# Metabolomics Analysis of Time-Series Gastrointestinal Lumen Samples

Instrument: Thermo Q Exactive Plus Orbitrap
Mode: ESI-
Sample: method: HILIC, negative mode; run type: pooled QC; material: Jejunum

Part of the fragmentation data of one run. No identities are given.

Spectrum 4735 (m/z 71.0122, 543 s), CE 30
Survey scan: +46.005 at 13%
strong (>30%): 71.0124
medium (5-30%): 50.1573 59.7944 60.4229

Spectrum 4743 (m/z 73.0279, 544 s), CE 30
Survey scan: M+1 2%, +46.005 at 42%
strong (>30%): 58.3160 59.6100 69.3548

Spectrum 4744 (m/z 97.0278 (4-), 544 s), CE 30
strong (>30%): 69.0330 97.0279
medium (5-30%): 62.6475 78.9572 90.6782 95.1798 204.0004 258.2318 343.8727

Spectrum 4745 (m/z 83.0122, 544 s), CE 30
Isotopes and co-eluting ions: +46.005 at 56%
strong (>30%): 53.5796 55.0172 57.4746 66.2926 75.7936

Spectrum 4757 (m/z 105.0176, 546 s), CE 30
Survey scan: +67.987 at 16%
strong (>30%): 72.9914 105.0177
medium (5-30%): 64.9765 75.0072

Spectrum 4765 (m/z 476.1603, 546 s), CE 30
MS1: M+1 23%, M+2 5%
strong (>30%): 134.0442
medium (5-30%): 86.0231

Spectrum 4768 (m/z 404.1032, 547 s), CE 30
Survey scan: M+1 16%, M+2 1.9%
strong (>30%): 61.9867

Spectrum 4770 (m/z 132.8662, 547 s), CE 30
strong (>30%): 132.8662
weak (<5%): 67.6590 71.0122 77.6900 87.5880 107.4967 121.1263 128.6219

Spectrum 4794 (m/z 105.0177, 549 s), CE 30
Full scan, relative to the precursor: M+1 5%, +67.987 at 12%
strong (>30%): 72.9916 75.0071 105.0179
medium (5-30%): 54.0577 81.9834

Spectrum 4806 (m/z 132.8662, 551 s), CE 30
strong (>30%): 132.8662
weak (<5%): 71.0119

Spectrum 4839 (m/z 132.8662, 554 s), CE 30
strong (>30%): 132.8662
medium (5-30%): 115.0024
weak (<5%): 58.5856 68.7292 71.0123

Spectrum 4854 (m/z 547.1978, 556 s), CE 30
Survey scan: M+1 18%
strong (>30%): 131.0447 205.0817
medium (5-30%): 161.0555 188.2199
